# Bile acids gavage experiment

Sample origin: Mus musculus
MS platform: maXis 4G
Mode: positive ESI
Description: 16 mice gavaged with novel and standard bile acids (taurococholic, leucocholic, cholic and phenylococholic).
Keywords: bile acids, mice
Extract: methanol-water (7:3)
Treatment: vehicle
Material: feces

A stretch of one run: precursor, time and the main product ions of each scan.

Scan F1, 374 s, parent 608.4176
- > 15 %: 358.2789 357.2758
- ≤ 15 %: 608.4230 467.2573 450.2656 431.2567 412.2672 359.2858 339.2672 227.1327

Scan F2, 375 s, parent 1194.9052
- > 15 %: 807.5703 786.5919 785.5927 433.2898 415.2791 413.2637 410.3246 375.2867 357.2762
- ≤ 15 %: 808.5758

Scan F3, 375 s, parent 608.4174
- > 15 %: 358.2779 357.2766
- ≤ 15 %: 608.4183 450.2577 449.2521 447.2522 359.2827 355.2508 339.2686 135.1178

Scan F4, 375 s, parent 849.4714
- > 15 %: 621.3257 481.2481 480.2464 456.2456 315.1678 229.1510
- ≤ 15 %: 734.4057 482.2555 412.2289 287.1747

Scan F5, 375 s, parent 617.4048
- > 15 %: 358.2783 357.2780
- ≤ 15 %: 465.2326 447.2045 428.2063 356.2581 355.2622 243.2088 207.1308 181.1201

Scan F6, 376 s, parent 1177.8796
- > 15 %: 786.5926 785.5896 783.5740 375.2861 358.2791 357.2761
- ≤ 15 %: 787.5967 784.5775 767.5786 376.2897

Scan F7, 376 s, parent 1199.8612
- > 15 %: 808.5768 807.5728 415.2790 414.2678 413.2640
- ≤ 15 %: 809.5813 806.5609 805.5587 433.2918 416.2818

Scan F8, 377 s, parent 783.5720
- > 15 %: 373.2714 358.2794 357.2760 355.2606
- ≤ 15 %: 393.2587 375.2852 374.2744 356.2642 339.2659 337.2505

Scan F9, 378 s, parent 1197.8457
- > 15 %: 807.5720 415.2794 414.2677 413.2641
- ≤ 15 %: 808.5747 806.5601 805.5585 433.2926 416.2820 408.3098

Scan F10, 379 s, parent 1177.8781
- > 15 %: 786.5927 785.5916 393.2556 375.2881 358.2803 357.2763
- ≤ 15 %: 784.5845 783.5779 393.3005 376.2899

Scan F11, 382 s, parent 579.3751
- > 15 %: 355.2593 205.0965 192.0642 188.0699 174.0550 146.0603
- ≤ 15 %: 356.2632 339.2683 321.2568 215.1786

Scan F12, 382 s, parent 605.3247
- > 15 %: 413.2666 214.0469
- ≤ 15 %: 605.3295 602.3592 431.2733 414.2717 215.0482 192.0680 105.0711 104.1072

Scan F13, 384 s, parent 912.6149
- > 15 %: 543.3223 542.3200 521.3403 520.3366
- ≤ 15 %: 544.3250 522.3411 484.2505 483.2461 184.0725 104.1074

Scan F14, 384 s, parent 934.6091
- > 15 %: 543.3219 542.3201 104.1084
- ≤ 15 %: 544.3236 521.3384 520.3329 484.2576 483.2451 184.0718

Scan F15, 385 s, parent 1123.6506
- > 15 %: 543.3189 542.3203 520.3351
- ≤ 15 %: 544.3268 521.3344 485.2424 483.2426 184.0742 105.1116 104.1083

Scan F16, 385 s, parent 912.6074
- > 15 %: 543.3219 542.3207 520.3375 483.2455 104.1077
- ≤ 15 %: 544.3329 522.3525 521.3427 484.2543 184.0719

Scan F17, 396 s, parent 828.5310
- > 15 %: 519.3234 518.3214 459.2464 104.1076
- ≤ 15 %: 496.3351 315.2238 313.2729 253.0698 184.0736 105.1132

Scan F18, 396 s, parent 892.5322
- > 15 %: 519.3234 518.3207 459.2466
- ≤ 15 %: 520.3251 519.2581 497.3473 496.3374 460.2493 104.1072

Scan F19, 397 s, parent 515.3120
- > 15 %: 459.2458 104.1072
- ≤ 15 %: 460.2509 313.2719 146.9796 86.0980

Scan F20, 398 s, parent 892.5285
- > 15 %: 519.3271 518.3179 496.3366
- ≤ 15 %: 520.3349 461.2497 460.2518 459.2433 307.2250 184.0740 104.1098

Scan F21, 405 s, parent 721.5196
- > 15 %: 394.2595 393.2591 352.2523 351.2468 349.2309 184.0729
- ≤ 15 %: 353.1701 177.0491 145.0296 104.1098

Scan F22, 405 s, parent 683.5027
- > 15 %: 683.5031
- ≤ 15 %: 681.4734 681.4261 544.3316 486.2618 485.2700 355.1382 261.2186 217.1212 109.1015

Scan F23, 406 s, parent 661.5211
- > 15 %: 297.2435 280.2319 279.2281 261.2209
- ≤ 15 %: 329.2654 298.2430 243.2092 123.1153 109.1001 95.0868

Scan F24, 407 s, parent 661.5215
- > 15 %: 297.2395 280.2335 279.2298 261.2191
- ≤ 15 %: 329.2636 311.2561 298.2430 262.2236 123.1164 109.1013

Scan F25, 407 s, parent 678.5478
- > 15 %: 297.2386 280.2367 279.2292
- ≤ 15 %: 351.2512 329.2639 311.2570 298.2456 261.2206 125.0991 109.1012

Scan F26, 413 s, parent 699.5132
- > 15 %: 428.2831 427.2791 184.0721
- ≤ 15 %: 697.4354 445.2930 429.2879 427.2143 295.1115 225.0606 124.9999

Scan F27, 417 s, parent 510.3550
- > 15 %: 313.2727 239.2329 184.0718 95.0880
- ≤ 15 %: 337.2671 314.2773 257.2430 185.0769 125.0015 104.1058

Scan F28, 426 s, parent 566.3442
- > 15 %: 192.0623 174.0549 147.0639 146.0608
- ≤ 15 %: 358.2872 357.2773 303.1303 275.1988 201.1671 109.0987

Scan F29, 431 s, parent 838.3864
- > 15 %: 838.3832 429.3144
- ≤ 15 %: 465.2820 432.2100 431.3123 430.3097 422.1635 294.1334 184.0716 163.0768

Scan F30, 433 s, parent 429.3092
- > 15 %: 429.3121
- ≤ 15 %: 259.1910 241.1961 204.1793 149.1304 130.0768 124.1130 123.1165 115.0354 107.0897

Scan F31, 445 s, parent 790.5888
- > 15 %: 468.3188 467.3093 184.0740
- ≤ 15 %: 469.3273 466.3012 465.2779 399.2067 397.2198 346.2671 324.2887

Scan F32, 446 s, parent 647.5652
- > 15 %: 347.2730 346.2698 324.2877
- ≤ 15 %: 348.2766 345.2361 325.2878 323.2534 307.2598

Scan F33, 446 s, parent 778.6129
- > 15 %: 456.3365 455.3324 184.0725
- ≤ 15 %: 477.2704 459.2396 455.2708 346.2741 345.2496 283.2591 175.0380

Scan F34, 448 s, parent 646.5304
- > 15 %: 347.2728 346.2702 345.2358
- ≤ 15 %: 348.2755 347.2141 323.2540

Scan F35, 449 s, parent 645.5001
- > 15 %: 347.2723 346.2700 345.2360
- ≤ 15 %: 348.2717 348.2258 347.2185 345.1860 279.2252 175.1508 109.1003

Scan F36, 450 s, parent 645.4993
- > 15 %: 347.2657 347.2155 346.2687 345.2343
- ≤ 15 %: 407.2418 324.2823 284.7988 207.1725 169.1218 107.0537

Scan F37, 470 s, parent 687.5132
- > 15 %: 377.2629 334.2399 333.2362
- ≤ 15 %: 379.2751 378.2584 337.1546 221.1196 191.1342 100.0794 89.0595

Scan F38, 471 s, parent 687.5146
- > 15 %: 378.2628 377.2644 333.2370
- ≤ 15 %: 377.2280 335.0784 334.2410 227.1490 187.1286 184.0703 177.1114

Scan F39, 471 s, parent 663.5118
- > 15 %: 378.2649 377.2608 309.2366
- ≤ 15 %: 379.2727 377.1643 367.2350 311.1464 310.2421 237.1142 133.0898

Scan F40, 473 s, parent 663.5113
- > 15 %: 378.2661 377.2647 309.2364
- ≤ 15 %: 622.0227 379.2726 310.2388 310.2098 309.1202

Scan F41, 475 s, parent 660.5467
- > 15 %: 349.2924 348.2855 335.2542
- ≤ 15 %: 377.2616 350.3021 337.1587 336.2547 333.2369 331.2267 307.0443

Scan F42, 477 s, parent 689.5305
- > 15 %: 377.2677 335.2534
- ≤ 15 %: 395.1872 379.1948 378.2667 336.2590 313.2690 287.0064 215.1357 184.0716

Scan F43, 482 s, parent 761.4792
- > 15 %: 761.4822 184.0730
- ≤ 15 %: 758.5727 471.3454 460.3492 331.2266 185.0721 177.1084 173.1219 147.1014

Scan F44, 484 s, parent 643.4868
- > 15 %: 335.2524 332.2253 331.2217
- ≤ 15 %: 333.2878 295.2607 263.2341 135.0036 133.0829 132.1029 123.1183

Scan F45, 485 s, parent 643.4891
- > 15 %: 335.2517 332.2276 331.2220
- ≤ 15 %: 336.2487 333.2286 295.2607 263.2381 211.1696 206.1454 165.0889

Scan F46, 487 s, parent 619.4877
- > 15 %: 540.0065 336.2622 335.2560 332.2406 331.2165 308.2257 307.2215
- ≤ 15 %: 520.2731 309.1954 91.0571

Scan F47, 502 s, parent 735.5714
- > 15 %: 380.2806 379.2778 184.0713
- ≤ 15 %: 463.3234 423.3228 361.2626 185.0703 177.1109 147.1028 133.0838

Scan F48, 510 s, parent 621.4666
- > 15 %: 621.4657 337.2343
- ≤ 15 %: 558.0394 557.9839 540.0056 487.2589 475.9939 457.9851 338.2352 307.2195

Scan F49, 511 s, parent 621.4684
- > 15 %: 621.4644 540.0024 337.2331 307.2158
- ≤ 15 %: 557.9983 524.2404 477.9906 413.9803 351.9611 337.2721

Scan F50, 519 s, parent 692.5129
- > 15 %: 184.0733
- ≤ 15 %: 625.3099 549.4837 378.2713 364.2610 335.2570 177.1114 123.1127 117.0930 89.0608

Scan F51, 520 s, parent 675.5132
- > 15 %: 363.2480 336.2542 335.2531
- ≤ 15 %: 673.4654 672.4616 364.2539 184.0705 147.1046 135.0052 89.0622

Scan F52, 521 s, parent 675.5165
- > 15 %: 363.2499 336.2570 335.2549
- ≤ 15 %: 366.2196 364.2553 337.2510 200.9534 199.1010 135.0085 129.0813

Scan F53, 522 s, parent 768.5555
- > 15 %: 191.1242 184.0707 177.1095
- ≤ 15 %: 627.5308 626.5186 625.5156 341.3037 226.9539 205.1412 185.0762

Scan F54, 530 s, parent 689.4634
- > 15 %: 184.0736
- ≤ 15 %: 687.4589 637.3899 337.2688 263.1349 216.1555 203.1396 191.1223 133.0890 89.0611

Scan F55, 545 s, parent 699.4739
- > 15 %: 184.0729
- ≤ 15 %: 437.1779 362.8527 359.1909 314.9999 202.9906 191.1273 147.1034 103.0741 101.0599

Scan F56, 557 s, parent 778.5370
- > 15 %: 184.0731 147.1033
- ≤ 15 %: 205.1418 191.1268 177.1129 153.0950 146.9828 133.0852 101.0622 89.0590

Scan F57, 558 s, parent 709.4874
- > 15 %: 191.1233 185.0701 184.0739 147.1025 133.0869 117.0925
- ≤ 15 %: 363.2911 205.1456 177.1158 131.0765

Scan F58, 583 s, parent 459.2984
- > 15 %: 348.1768 347.1741 291.1110 236.0554 235.0503
- ≤ 15 %: 349.1845 292.1167 109.0984 107.0835 95.0493

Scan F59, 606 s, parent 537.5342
- > 15 %: 283.2772 282.2756
- ≤ 15 %: 381.8038 311.2868 299.3011 281.2914 200.9538 163.0037 135.0037 132.9840

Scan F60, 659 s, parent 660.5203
- > 15 %: 660.5273 658.5099 657.5103 545.0438 359.2580 337.2695 324.2653 323.2587 322.2411 137.0588

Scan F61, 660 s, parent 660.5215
- > 15 %: 660.5255 658.5007 379.2741 337.2760 323.2519
- ≤ 15 %: 657.5066 359.2600 338.2737 321.2401 226.9516

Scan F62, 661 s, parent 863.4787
- > 15 %: 659.5280 226.9516 158.9641
- ≤ 15 %: 660.5250 523.3160 422.9040 251.1675 227.9543 222.1415 90.9679

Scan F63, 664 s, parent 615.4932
- > 15 %: 615.4863 613.4763
- ≤ 15 %: 299.0414 197.0795 189.0625 178.1652 176.0637 153.0900 135.0052 115.0787

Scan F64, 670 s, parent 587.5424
- > 15 %: 587.5447 135.0027 90.9800
- ≤ 15 %: 585.4952 255.1207 226.9498 221.1079 195.0972 176.0649 175.0363

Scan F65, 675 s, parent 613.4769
- > 15 %: 613.4755
- ≤ 15 %: 311.3021 283.2621 270.9798 267.1586 213.1096 193.0744 137.0606 135.0093 103.0149

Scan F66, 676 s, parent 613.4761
- > 15 %: 613.4783
- ≤ 15 %: 301.1774 270.9684 255.1152 223.0873 202.9883 193.0831 182.0824 135.0013 124.0480

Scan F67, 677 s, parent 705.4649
- > 15 %: 639.4844 638.4791 637.4753
- ≤ 15 %: 495.2600 363.2283 360.2534 239.0468 226.9560 207.0718 158.9676

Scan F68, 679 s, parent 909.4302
- > 15 %: 226.9504 158.9617
- ≤ 15 %: 637.4837 329.0121 315.1434 295.1780 294.9387 247.1269 227.9562 181.0418

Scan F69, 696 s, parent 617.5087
- > 15 %: 617.5089
- ≤ 15 %: 615.5737 615.4999 615.4097 335.1871 287.1338 280.0988 277.1103 209.0777 176.0651

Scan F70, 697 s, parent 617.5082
- > 15 %: 617.5038 123.0420
- ≤ 15 %: 615.4971 390.2000 389.2470 343.2185 209.0695 197.0780 158.9592 137.0534

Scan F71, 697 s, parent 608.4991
- > 15 %: 608.5015 135.0024
- ≤ 15 %: 605.4446 337.1657 325.2089 307.2831 283.2655 270.9829 213.1061 200.9584

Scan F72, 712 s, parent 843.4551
- > 15 %: 226.9507 158.9629
- ≤ 15 %: 270.9860 239.0897 209.0757 183.0550 181.0846 161.0165 133.0873 123.0352

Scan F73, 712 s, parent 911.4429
- > 15 %: 226.9496
- ≤ 15 %: 639.5030 639.4604 296.1362 294.9341 267.1199 227.9529 162.9919 158.9645 123.0409

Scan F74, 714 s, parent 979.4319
- > 15 %: 226.9497
- ≤ 15 %: 567.3010 393.2157 362.9185 361.1061 276.2253 230.0348 227.9541 173.0226 158.9606

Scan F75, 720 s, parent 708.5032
- > 15 %: 664.4559 663.4533 640.5012 639.4902 608.3950 607.3868 552.3289 551.3259 496.2640 495.2653

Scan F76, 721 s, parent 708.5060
- > 15 %: 664.4474 663.4523 640.4888 639.4868 608.3856 607.3885 552.3303 551.3215 496.2661 495.2618

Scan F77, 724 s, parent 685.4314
- > 15 %: 685.4328

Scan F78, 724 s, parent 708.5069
- > 15 %: 664.4554 663.4531 608.3911 607.3883 552.3298 551.3253 496.2670 495.2642
- ≤ 15 %: 665.4581 609.3972

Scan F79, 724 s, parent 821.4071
- > 15 %: 686.4396 685.4356
- ≤ 15 %: 688.4429 687.4337 283.1140 158.9711 158.1513 158.1195 134.9994 74.0556

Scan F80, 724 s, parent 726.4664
- > 15 %: 686.4359 685.4330
- ≤ 15 %: 687.4421

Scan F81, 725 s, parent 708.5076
- > 15 %: 664.4517 663.4504 608.3928 607.3877 552.3293 551.3253 496.2677 495.2639
- ≤ 15 %: 665.4578 439.2021

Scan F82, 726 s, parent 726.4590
- > 15 %: 686.4358 685.4323
- ≤ 15 %: 687.4410

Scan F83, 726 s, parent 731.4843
- > 15 %: 688.4434 687.4417 686.4418
- ≤ 15 %: 690.4542 688.3803 685.4644 685.4095 607.3796 226.9554 175.0341

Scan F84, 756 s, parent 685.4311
- > 15 %: 685.4349
- ≤ 15 %: 615.4905 397.1173 367.1733 365.1938 343.2205 226.9527 195.0612 186.9949 147.0031

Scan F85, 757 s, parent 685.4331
- > 15 %: 685.4332
- ≤ 15 %: 615.5007 533.4440 381.1928 323.1452 295.1498 263.1198 197.0798 181.0843 90.9768

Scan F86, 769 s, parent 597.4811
- > 15 %: 597.4778
- ≤ 15 %: 423.2199 312.3257 295.1502 235.1274 209.0768 181.0849 158.9572 139.0368 138.0590

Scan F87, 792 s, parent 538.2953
- > 15 %: 453.7801 336.9249 200.9508
- ≤ 15 %: 507.8231 489.8181 404.9116 381.8061 363.7821 354.8329 299.2955

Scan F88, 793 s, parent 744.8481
- > 15 %: 404.9164 336.9250 200.9516 184.0754
- ≤ 15 %: 703.4670 650.8548 472.8991 268.9452 226.9516 146.9833

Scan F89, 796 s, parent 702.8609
- > 15 %: 362.9258 226.9504 158.9654
- ≤ 15 %: 430.9102 294.9377 227.9564 200.9531 184.0721 90.9748

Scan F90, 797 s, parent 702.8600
- > 15 %: 362.9236 226.9509
- ≤ 15 %: 430.9130 294.9415 227.9526 184.0737 158.9639

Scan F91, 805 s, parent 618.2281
- > 15 %: 539.9989 536.2640 484.2604 413.9803 411.2507 393.9691 393.2394 290.9216 158.9689 148.0040

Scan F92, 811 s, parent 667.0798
- > 15 %: 622.0258
- ≤ 15 %: 665.3570 624.0134 623.0308 568.2147 551.2039 551.1417 550.1853 549.1805 533.1797
